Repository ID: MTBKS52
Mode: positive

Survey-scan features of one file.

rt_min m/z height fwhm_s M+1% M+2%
1.50 157.012 4.6e1 3 - -
1.50 189.126 4.2e1 4 - -
1.50 113.964 2.9e1 3 - -
1.51 409.021 4.8e1 3 - -
1.51 147.032 3.6e1 4 - -
1.51 406.142 2.8e1 4 - -
1.51 440.975 3.7e1 3 - -
1.51 263.958 3.7e1 4 - -
1.51 215.018 2.6e1 3 - -
1.52 116.068 6.1e0 5 - -
1.54 381.076 1.3e1 9 - -
1.54 514.138 8.1e0 4 - -
1.56 166.074 2.3e1 3 - -
1.56 261.056 1.1e1 3 - -
1.57 114.968 1.1e1 6 - -
1.58 114.972 1.5e1 5 - -
1.61 130.052 4.3e1 5 - -
1.63 246.147 6.1e0 4 - -
1.65 117.018 6.1e0 4 - -
1.66 130.970 3.5e1 6 - -
1.67 148.055 6.1e0 9 - -
1.67 142.959 8.1e0 5 - -
1.68 128.953 3.3e1 9 - -
1.68 166.061 2.8e1 3 - -
1.68 107.949 5.7e0 5 - -
1.69 121.063 1.4e1 9 - -
1.69 135.948 9.1e0 4 - -
1.73 202.954 8.1e0 2 - -
1.75 143.960 1.9e1 4 - -
1.75 182.083 1.6e1 5 - -
1.75 147.045 9.6e0 5 - -
1.76 107.951 9.1e0 4 - -
1.76 102.091 8.1e0 5 - -
1.77 166.060 2.6e1 5 - -
1.81 322.591 3.7e1 4 - -
1.81 139.027 1.2e1 5 - -
1.82 643.168 4.9e1 3 - -
1.82 145.052 7.1e0 3 - -
1.83 185.005 1.3e1 3 - -
1.83 115.961 6.6e0 5 - -
1.83 514.126 3.5e1 4 - -
1.83 333.141 2.2e1 3 - -
1.83 635.192 1.8e1 2 - -
1.83 115.038 6.7e0 4 - -
1.85 169.014 1.7e1 4 - -
1.86 112.960 9.1e0 5 - -
1.87 229.156 4.4e1 8 - -
1.87 128.951 3.4e1 14 - -
1.87 241.160 2.5e1 3 - -
1.88 143.954 9.1e0 4 - -
1.88 104.111 6.1e0 5 - -
1.89 113.963 5.0e1 4 - -
1.89 130.051 4.6e1 5 - -
1.89 119.051 3.9e1 3 - -
1.89 269.166 4.5e1 4 - -
1.89 485.115 3.7e1 4 43 -
1.89 667.065 2.8e1 4 - -
1.89 188.998 1.5e1 4 - -
1.90 189.958 4.3e1 3 - -
1.90 213.976 2.2e1 4 - -
1.90 230.988 1.2e1 3 - -
1.90 356.070 1.0e1 4 - -
1.91 322.077 2.0e1 4 - -
1.91 102.019 1.3e1 4 - -
1.94 130.968 4.8e1 12 - -
1.94 169.012 2.8e1 3 - -
1.98 643.167 8.1e0 3 - -
1.99 229.157 3.5e1 4 - -
2.00 145.931 1.3e1 4 - -
2.00 219.135 4.2e1 3 - -
2.01 241.153 2.6e1 3 - -
2.01 702.127 2.3e1 3 - -
2.03 157.040 6.9e0 3 - -
2.04 258.148 2.2e1 2 - -
2.04 159.963 9.1e0 5 - -
2.04 289.210 5.5e0 3 - -
2.05 448.214 7.1e0 4 - -
2.05 288.215 1.5e1 4 - -
2.06 284.098 3.3e1 3 - -
2.08 117.940 8.1e0 5 - -
2.09 102.016 1.0e1 4 - -
2.10 239.103 1.8e1 5 - -
2.10 202.955 5.5e0 4 - -
2.11 143.961 1.3e1 5 - -
2.11 143.117 8.1e0 3 - -
2.11 102.090 6.1e0 4 - -
2.11 130.970 4.8e1 11 - -
2.11 221.094 1.0e1 5 - -
2.14 186.955 2.8e1 7 - -
2.15 130.006 8.1e0 7 - -
2.16 268.101 1.8e1 3 - -
2.16 158.005 1.9e1 5 - -
2.16 102.015 1.1e1 5 - -
2.16 166.088 6.1e0 5 - -
2.17 158.002 2.2e1 4 - -
2.17 111.984 7.3e0 10 - -
2.17 156.966 7.1e0 8 - -
2.19 123.046 7.1e0 2 - -
2.21 128.954 4.6e1 12 - -
2.22 102.096 6.0e0 3 - -
